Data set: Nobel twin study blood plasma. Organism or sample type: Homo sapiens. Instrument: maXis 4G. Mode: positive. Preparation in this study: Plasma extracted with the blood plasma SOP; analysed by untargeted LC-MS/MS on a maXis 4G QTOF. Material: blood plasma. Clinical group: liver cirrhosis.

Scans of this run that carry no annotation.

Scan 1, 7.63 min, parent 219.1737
M/Z          norm. int. %
82.9134      10
83.0827      12
91.0552      14
117.9521     16
123.0780     10
134.0724     9
149.0956     13
152.9913     5
158.9629     6
159.1032     13
161.0984     13
176.9863     12
178.9473     13
200.1977     16
203.1455     15
204.1211     16
219.1772     100

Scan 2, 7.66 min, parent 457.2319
M/Z          norm. int. %
81.0708      10
109.1011     23
119.0856     14
133.0928     9
189.1591     11
195.0040     12
203.1423     11
259.2065     17
263.2356     16
269.2287     9
287.2410     23
289.2087     9
291.2302     14
293.2487     16
294.2532     13
337.2806     15
377.2711     11
419.3170     13
437.3271     17
441.2440     9
455.3105     12
457.2349     100

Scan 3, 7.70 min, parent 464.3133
M/Z          norm. int. %
98.9852      6
111.0775     8
133.1031     8
155.0056     11
171.1124     6
173.0199     10
202.0706     6
243.1948     6
244.9919     8
270.1621     7
292.2983     85
293.2978     17
305.6668     12
310.3111     31
327.2933     12
371.2688     6
390.2774     7
399.3199     7
415.3260     6
423.2894     8
446.3056     11
464.3167     100

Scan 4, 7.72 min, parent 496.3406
M/Z          norm. int. %
104.1086     17
109.0658     5
124.9983     14
133.0981     5
184.0737     100
185.0784     15
204.1553     7
258.1071     12
280.1836     6
296.2046     5
331.2169     6
334.6602     7
337.2663     5
373.1993     5
409.3125     5
459.1413     9
461.3434     6
478.3262     16
479.3360     7
493.3183     26
494.3209     11
496.3423     91

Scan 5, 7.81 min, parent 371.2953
M/Z          norm. int. %
81.0679      12
161.1344     16
163.1165     10
163.1439     9
164.1556     10
169.1209     17
193.1690     12
195.1409     10
199.1167     11
201.1592     15
206.0865     14
215.1784     11
233.0699     10
233.0943     9
265.2283     9
276.1645     9
289.2189     13
314.8529     10
323.1051     11
333.1182     11
356.6535     10
371.2981     100

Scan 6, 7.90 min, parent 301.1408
M/Z          norm. int. %
141.0777     8
151.0051     5
151.9368     5
172.0568     5
184.0716     7
209.0841     11
210.0846     7
211.0889     6
212.0860     5
212.1275     7
215.1258     5
225.1064     22
227.1133     7
266.0187     5
269.1205     6
271.1348     5
283.1252     5
284.2977     6
287.1447     6
299.1442     8
299.1791     6
301.1415     100

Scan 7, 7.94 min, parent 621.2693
M/Z          norm. int. %
125.9904     7
184.0735     11
187.9468     7
228.9126     11
254.9327     7
283.0195     18
309.1177     62
310.1188     7
313.1490     15
321.1194     12
323.1370     37
324.1276     9
331.9531     10
335.1422     12
336.1361     8
337.0844     9
345.1911     7
393.9683     13
413.9782     10
540.0140     9
558.0231     11
621.2634     100

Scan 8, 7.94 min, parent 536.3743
M/Z          norm. int. %
104.1058     36
123.1164     6
151.1420     6
161.1294     7
171.1101     8
184.0734     86
225.1857     7
239.0473     7
251.1088     9
253.1736     9
261.2902     7
345.2390     6
349.0345     6
355.6541     8
369.2081     8
405.7704     8
424.7872     8
515.2894     6
517.3863     6
533.3116     6
534.3147     8
536.3707     100

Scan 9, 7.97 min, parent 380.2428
M/Z          norm. int. %
114.0912     8
123.0768     9
175.1043     14
177.0836     8
184.0766     6
208.9689     9
242.0083     8
242.9627     9
268.1140     13
268.1589     10
287.1366     9
291.1304     8
307.2644     7
309.0492     9
314.3508     8
317.1683     12
321.1845     8
329.2383     8
336.9316     7
337.1794     13
357.2238     7
380.2437     100

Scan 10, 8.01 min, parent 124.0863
M/Z          norm. int. %
83.0612      8
84.9613      9
107.0598     20
124.0882     100

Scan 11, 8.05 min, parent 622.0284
M/Z          norm. int. %
125.9916     4
187.0307     4
225.9341     7
227.9262     6
240.0944     5
244.9266     4
247.9275     7
265.9426     3
267.9430     4
269.9360     6
277.1304     3
305.1392     4
309.1230     17
321.1218     4
323.1364     10
324.1352     5
331.9487     4
391.9711     3
457.9818     5
540.0040     5
619.4188     4
622.0319     100

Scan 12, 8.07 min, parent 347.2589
M/Z          norm. int. %
77.0064      12
86.1015      16
120.0861     25
141.0921     21
145.1030     28
147.0928     13
151.0404     100
152.0430     13
161.0609     12
179.0677     28
184.0739     19
192.0720     12
227.2056     15
271.1423     16
285.2583     13
299.1299     13
301.1604     13
304.0895     13
307.0198     15
313.1479     21
319.2760     13
347.2545     92

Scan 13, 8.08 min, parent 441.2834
M/Z          norm. int. %
85.0304      6
85.1043      7
97.0993      6
119.0818     7
131.0262     7
151.1195     11
177.1602     7
199.0227     79
200.0224     6
207.1309     7
221.2322     6
238.1227     8
303.9731     8
308.1425     8
335.2475     8
343.0213     9
357.2137     7
401.2244     6
407.2468     8
408.3087     9
421.2502     8
441.2818     100

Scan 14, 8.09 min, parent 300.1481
M/Z          norm. int. %
135.0562     19
136.9402     24
167.1343     36
196.1135     22
199.1678     20
212.0953     27
213.1012     30
225.1028     41
227.1145     76
241.1352     55
242.1374     23
256.0878     35
256.1582     24
272.1431     28
275.1413     19
278.1395     28
285.1245     23
286.1414     20
286.2181     20
287.1406     26
292.0068     29
300.1489     100

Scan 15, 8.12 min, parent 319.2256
M/Z          norm. int. %
130.0734     6
147.0343     6
149.0994     9
155.0882     9
166.0587     7
169.9052     6
179.9880     6
187.0625     7
199.1089     5
210.0727     8
211.0903     6
248.0816     5
252.9158     6
264.9435     5
265.1512     7
279.2060     6
283.2611     5
284.1179     6
286.9919     5
299.1354     9
317.2090     11
319.2245     100

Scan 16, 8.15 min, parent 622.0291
M/Z          norm. int. %
151.0789     13
175.0764     10
176.9910     4
184.0713     4
191.1106     12
214.9905     5
217.0832     5
227.9238     4
265.9388     5
267.9428     9
269.9351     7
283.0180     14
341.3056     10
342.3088     6
393.9780     4
415.9692     5
429.3514     5
431.3502     4
443.2469     6
539.9984     11
620.4157     5
622.0303     100

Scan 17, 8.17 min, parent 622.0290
M/Z          norm. int. %
120.9687     5
125.9907     5
169.0479     4
184.0749     5
191.1092     6
228.9323     6
245.9378     4
249.9312     4
250.9057     4
283.0175     10
284.0235     4
285.9511     4
329.9597     4
341.3100     5
342.3087     6
357.0684     4
391.9747     4
448.1785     4
540.0187     4
558.0073     5
605.3182     4
622.0291     100

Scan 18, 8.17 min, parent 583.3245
M/Z          norm. int. %
86.0959      21
125.0995     17
143.1191     15
155.0107     61
184.0842     26
212.1377     15
214.9870     20
215.1042     16
248.0777     18
253.9084     18
287.1713     16
287.6876     29
297.1245     44
299.1351     21
317.0561     30
328.6643     17
341.3090     100
364.2507     15
510.7821     22
543.3217     16
567.3251     32
581.3714     36

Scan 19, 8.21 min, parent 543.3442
M/Z          norm. int. %
86.0956      10
104.1067     75
105.1099     4
146.9813     14
162.9471     7
180.9565     4
341.3061     18
342.3089     4
487.2794     100
488.2827     18
506.3580     5
543.3459     39

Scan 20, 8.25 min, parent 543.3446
M/Z          norm. int. %
85.1003      5
86.0959      11
104.1063     71
105.1073     3
146.9812     25
216.9759     3
341.2995     14
428.7657     6
439.2892     3
487.2790     100
488.2815     18
506.3542     7
543.3434     40

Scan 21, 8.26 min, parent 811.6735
M/Z          norm. int. %
104.1041     4
124.9995     6
184.0735     100
185.0759     4
807.5730     7
808.5832     6
811.6619     10

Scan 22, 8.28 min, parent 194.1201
M/Z          norm. int. %
81.0670      41
107.0496     49
119.0864     38
135.0459     100
147.1175     41
152.9310     45
165.1075     36
167.0711     75
175.1187     84
178.0970     37

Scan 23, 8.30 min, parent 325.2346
M/Z          norm. int. %
77.0099      6
86.0957      8
90.0551      6
95.0863      9
109.0290     7
123.0419     7
161.1035     7
166.0883     7
178.1714     6
178.9460     7
184.0713     11
206.9256     8
235.0079     7
291.1737     8
293.1024     7
302.1160     9
303.1924     6
304.9991     8
312.0781     9
313.0915     10
323.1452     12
325.2361     100

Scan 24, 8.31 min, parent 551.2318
M/Z          norm. int. %
80.9489      29
84.0770      18
116.0695     17
184.0739     100
210.0130     18
227.1747     17
236.9566     21
275.2018     18
294.2390     23
380.2830     20
401.3167     21
404.3217     22
428.7245     19
434.7902     18
445.3239     18
480.9881     22
513.3569     20
527.9908     19
535.4173     29
536.9962     56
548.3561     33
548.4562     20

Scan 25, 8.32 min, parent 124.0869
M/Z          norm. int. %
75.9443      7
84.9588      12
107.0614     8
124.0890     100

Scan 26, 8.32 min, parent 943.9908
M/Z          norm. int. %
86.0950      20
184.0775     28
200.1008     10
210.0525     12
320.0624     12
351.1373     10
372.2838     11
395.2104     11
418.1940     10
446.1704     12
479.3253     16
491.1810     12
504.3373     25
546.3534     15
551.2408     12
595.1365     12
702.2510     14
719.3397     11
747.4810     11
783.2115     11
833.0090     12
943.9894     100

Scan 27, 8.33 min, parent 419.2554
M/Z          norm. int. %
97.9930      26
98.9809      21
155.0098     100
161.1277     19
163.1507     22
184.0768     21
283.2632     19
307.1764     20
312.7560     18
339.2274     24
340.2213     33
343.1987     30
357.1448     21
361.2642     21
368.1090     20
369.7456     18
386.3262     19
387.2734     20
400.4592     21
403.3237     20
409.2801     28
417.2722     25

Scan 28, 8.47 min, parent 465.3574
M/Z          norm. int. %
83.0833      52
133.0135     57
161.1319     54
171.1160     52
193.1217     49
201.1287     50
202.1730     49
209.1588     49
221.1120     48
257.2307     57
277.2191     62
291.2318     90
294.3175     54
313.2013     57
337.2413     53
379.2440     100
427.3183     49
429.3354     66
445.3313     57
447.3495     84
462.3290     57
463.3500     89

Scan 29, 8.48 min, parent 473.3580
M/Z          norm. int. %
95.0857      100
133.1003     26
149.1277     26
152.0602     31
159.1207     29
173.0980     27
173.1435     28
175.1428     27
195.0903     28
215.1448     36
217.1274     32
219.2123     32
221.0454     28
223.1674     44
268.2059     31
305.1914     28
309.1871     26
317.0772     26
329.2420     29
331.2570     34
438.3593     28
459.1393     30

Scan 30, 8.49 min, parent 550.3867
M/Z          norm. int. %
104.1050     54
149.0980     15
163.0156     19
184.0703     74
199.0111     15
268.7364     20
315.1610     15
317.2512     16
321.2803     16
357.2266     14
379.3185     14
399.2874     14
460.3073     15
498.5029     24
508.3795     14
516.3596     15
529.2756     18
531.3440     14
547.3065     17
547.3510     27
548.3884     14
550.3815     100

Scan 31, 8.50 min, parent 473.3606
M/Z          norm. int. %
95.9949      4
96.0867      7
133.0997     5
140.0712     4
170.1047     7
181.1277     8
191.1853     5
231.2063     6
233.1537     5
283.2075     5
305.2550     5
339.2358     5
357.2902     5
370.1631     5
377.2715     9
378.2672     7
437.3492     7
438.3440     5
455.3504     11
456.3487     7
471.2990     7
473.3598     100

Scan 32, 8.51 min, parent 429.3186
M/Z          norm. int. %
85.0299      7
86.0981      7
93.0680      4
110.9241     5
137.1319     4
184.0698     6
221.1029     4
227.0942     4
233.9650     4
240.0276     4
251.9303     4
256.1175     4
258.0282     5
261.1179     4
319.2420     5
320.0735     4
349.2784     4
359.1947     7
363.3232     4
390.2862     5
427.2854     4
429.3195     100

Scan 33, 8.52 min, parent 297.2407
M/Z          norm. int. %
82.9441      7
94.0719      12
95.0780      9
97.0646      7
107.0850     11
117.9544     7
119.0859     7
125.0943     11
139.0814     9
155.1029     7
156.9568     9
193.1191     9
246.1631     10
253.1208     6
254.9932     7
261.2220     6
268.1112     6
273.0681     10
277.1776     9
279.2227     6
283.2648     6
297.2411     100

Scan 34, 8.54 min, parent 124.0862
M/Z          norm. int. %
83.9378      7
84.9605      11
113.9578     12
115.9641     10
124.0863     100

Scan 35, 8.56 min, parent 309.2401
M/Z          norm. int. %
101.0597     11
137.0060     14
147.1162     11
159.1247     15
178.0569     13
191.0266     10
197.1325     10
207.0148     10
221.1857     8
267.1977     13
277.2172     14
278.2206     7
291.2046     15
291.2437     12
296.1777     13
298.1670     14
307.2120     24
307.2593     10
309.2422     100

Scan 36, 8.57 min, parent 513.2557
M/Z          norm. int. %
82.9445      7
104.1077     9
115.0759     11
184.0725     16
236.0916     11
238.1029     7
250.1022     10
276.1289     7
292.1501     10
306.1315     10
320.1474     20
321.1471     9
352.1690     35
394.2169     100
395.2187     22
396.2160     7
399.2890     7
420.1992     22
475.3923     7
510.3892     33
511.3411     10
513.2575     79

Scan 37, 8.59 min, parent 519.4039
M/Z          norm. int. %
104.1064     41
131.0859     29
135.0788     40
145.1026     52
147.1181     61
161.0932     24
163.1154     24
163.1492     39
184.0726     100
187.1465     58
205.1567     41
223.1726     41
224.1818     23
241.1947     27
345.2772     34
369.2734     25
371.2597     32
405.3013     62
501.3952     58
506.3625     43
517.3690     27
519.4061     83

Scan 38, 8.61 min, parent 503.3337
M/Z          norm. int. %
123.0411     11
162.1009     15
169.1187     10
178.1178     11
210.0521     11
217.1566     12
233.1150     12
267.0086     11
282.2429     10
283.1930     11
301.2274     11
317.2155     13
349.2124     14
379.2633     11
401.3239     10
425.3056     12
443.2930     12
465.3790     12
501.2664     11
501.2979     15
501.3981     13
503.3277     100

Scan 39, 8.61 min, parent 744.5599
M/Z          norm. int. %
86.0881      3
101.0013     4
124.9991     14
145.0186     3
184.0731     100
185.0784     6
319.2173     3
418.2428     4
447.3177     4
526.6617     3
542.5587     3
626.3839     4
686.9119     3
742.5775     6

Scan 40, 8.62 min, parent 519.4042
M/Z          norm. int. %
93.0681      15
131.0847     13
163.1525     22
167.1066     29
184.0710     29
187.1451     12
223.1696     52
224.1741     12
327.2745     16
345.2684     14
346.1452     11
346.2824     13
357.2490     14
369.2703     11
388.2991     11
432.6661     10
484.3627     11
496.7339     11
501.3824     14
507.4903     10
517.3494     22
519.4017     100

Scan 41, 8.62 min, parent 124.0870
M/Z          norm. int. %
84.9609      14
124.0884     100

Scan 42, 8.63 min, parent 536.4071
M/Z          norm. int. %
95.0834      9
104.1058     55
105.1048     11
117.0703     8
124.9997     14
136.1217     9
172.1157     8
184.0737     59
203.1500     9
210.1182     9
269.1864     11
272.0132     10
297.2478     8
331.1198     8
388.2561     9
425.3223     15
446.0197     9
455.2319     9
479.3352     8
533.3803     14
534.3690     12
536.4123     100

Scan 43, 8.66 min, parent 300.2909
M/Z          norm. int. %
95.0869      8
127.1442     8
171.1673     9
179.1321     8
183.0388     11
201.0935     9
221.2140     9
222.1015     13
223.0491     8
223.9963     6
238.9792     6
240.2331     12
245.2183     9
250.1674     7
266.0079     7
269.1024     6
282.0963     8
282.2806     6
283.2590     13
284.2888     6
290.1589     11
300.2913     100

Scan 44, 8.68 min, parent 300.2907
M/Z          norm. int. %
81.0707      8
83.0824      7
94.0699      12
113.0588     8
122.0820     9
123.1177     11
147.1192     10
151.1462     8
167.0619     8
175.0843     11
185.0417     11
186.0198     8
219.1434     10
243.0659     7
253.1773     10
271.1681     12
281.2473     10
282.2758     17
285.1226     8
285.6880     7
287.8989     10
300.2928     100

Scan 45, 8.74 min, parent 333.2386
M/Z          norm. int. %
128.0637     10
151.1486     8
153.1131     9
161.1291     6
167.0538     8
179.0715     7
199.0810     11
200.1551     14
247.0830     11
253.1944     4
269.1197     9
308.2091     10
308.6672     9
308.9016     10
314.2210     8
319.2928     6
331.1975     14
331.2637     11
331.3092     20
331.3459     11
333.2427     100

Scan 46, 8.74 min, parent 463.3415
M/Z          norm. int. %
147.0765     31
174.8780     32
223.1742     26
225.0442     24
244.1682     21
247.1610     22
315.2373     41
331.2194     33
331.2502     22
348.7585     27
349.2639     25
387.3257     30
409.3127     23
413.3531     33
427.3331     23
431.3539     41
443.3214     22
445.3341     69
446.3338     31
447.3467     88
448.3451     35
461.3229     100

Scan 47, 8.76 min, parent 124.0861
M/Z          norm. int. %
105.9464     5
124.0871     100

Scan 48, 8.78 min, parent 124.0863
M/Z          norm. int. %
77.0386      6
83.0573      6
84.9547      5
95.0511      5
107.0606     5
124.0881     100

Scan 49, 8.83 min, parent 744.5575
M/Z          norm. int. %
86.0969      4
124.9989     11
184.0734     100

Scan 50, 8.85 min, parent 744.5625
M/Z          norm. int. %
86.0990      3
125.0005     10
184.0739     100
185.0795     8
317.2018     3
352.6652     3

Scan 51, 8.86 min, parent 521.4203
M/Z          norm. int. %
80.0540      8
83.0824      12
95.0848      13
104.1063     12
109.1052     10
123.1023     10
137.0986     15
173.1337     10
184.0732     61
207.1782     10
208.1814     10
264.8939     8
279.1897     12
279.2393     12
345.2821     12
347.2958     25
399.9687     9
484.3479     9
501.3962     10
519.3552     9
519.4059     12
521.4207     100

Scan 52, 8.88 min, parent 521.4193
M/Z          norm. int. %
95.0862      13
97.1001      7
111.1174     9
121.1080     16
139.1121     8
184.0696     12
189.1659     7
207.1704     6
208.1776     7
241.1603     8
279.2249     11
313.1770     8
340.2230     6
347.2949     10
391.2781     8
501.3835     8
503.4199     9
504.4346     8
507.4974     18
519.3439     11
519.4019     12
521.4224     100

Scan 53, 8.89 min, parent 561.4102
M/Z          norm. int. %
104.1082     66
105.1085     20
151.0730     18
163.0169     19
167.1039     18
225.1968     24
248.1737     22
253.2210     21
277.2127     31
309.3618     26
317.2113     18
321.2073     22
337.1998     28
340.2203     18
366.6909     18
392.3283     18
401.3193     20
408.7817     20
431.2769     20
547.3394     25
559.4003     90
561.4105     100

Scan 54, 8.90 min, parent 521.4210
M/Z          norm. int. %
107.0812     14
133.1003     15
141.0881     15
177.1161     13
184.0733     100
189.1168     15
189.1656     14
209.0724     15
223.1678     19
253.2050     18
297.2340     18
328.1863     14
333.2737     13
339.2840     13
355.1843     17
355.2055     13
410.3145     13
427.7535     13
503.3732     20
519.3549     19
519.4048     25
521.4202     71

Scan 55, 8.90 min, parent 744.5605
M/Z          norm. int. %
125.0025     5
184.0731     100
185.0763     4
742.5575     4
744.5562     15

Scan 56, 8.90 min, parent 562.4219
M/Z          norm. int. %
97.0993      11
104.1058     95
122.1131     10
124.9999     29
176.1602     13
184.0734     14
211.0465     10
253.0042     10
266.1716     9
331.1191     9
401.3451     9
430.9620     10
439.2419     9
502.2926     12
503.2581     11
522.2111     9
533.3513     12
542.3366     14
545.4048     10
559.4033     16
560.3967     17
562.4185     100

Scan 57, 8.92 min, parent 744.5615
M/Z          norm. int. %
86.0978      4
125.0007     9
167.9961     3
184.0733     100
185.0753     5
319.2185     3
744.5576     19

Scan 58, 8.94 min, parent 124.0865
M/Z          norm. int. %
102.9703     4
124.0863     100

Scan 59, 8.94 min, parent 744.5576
M/Z          norm. int. %
125.0009     6
184.0727     100
185.0746     4
742.5828     6
744.5630     20

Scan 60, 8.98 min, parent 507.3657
M/Z          norm. int. %
97.1015      15
135.0863     20
221.1172     15
227.1225     56
228.1289     46
261.2186     28
279.2336     33
313.1344     18
319.2222     14
321.2464     14
339.2551     19
365.2681     18
376.3065     16
377.2786     24
379.2799     15
385.1986     18
389.3528     17
423.3536     17
449.2037     14
473.3660     22
504.3324     14
505.3489     100

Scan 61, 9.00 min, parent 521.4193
M/Z          norm. int. %
95.0859      20
143.0898     14
146.9810     14
169.1203     13
175.1487     16
184.0748     47
189.1629     14
207.1743     28
215.1901     14
244.1488     17
249.1802     14
279.2353     21
347.2957     17
351.2526     15
361.3114     14
362.2811     15
408.3137     20
487.3738     17
503.3960     14
518.3718     15
519.3666     33
521.4203     100

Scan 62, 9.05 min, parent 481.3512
M/Z          norm. int. %
93.0716      6
184.0733     5
207.1767     7
223.0697     5
225.1676     5
247.0647     9
248.1718     6
249.1797     5
259.2097     9
282.0406     5
287.1938     6
339.2031     5
339.2542     21
340.2534     13
414.2943     6
423.3463     5
447.3465     10
465.3568     6
466.3571     5
479.3347     16
479.3745     12
481.3531     100

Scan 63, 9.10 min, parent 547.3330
M/Z          norm. int. %
263.0476     56
264.0506     12
319.1100     45
320.1070     5
375.1277     3
375.1709     100
376.1758     38
377.1808     5
431.2345     34
432.2393     14
487.2972     88
488.3009     30
489.2998     5
509.2775     25
510.2809     3
547.3381     4
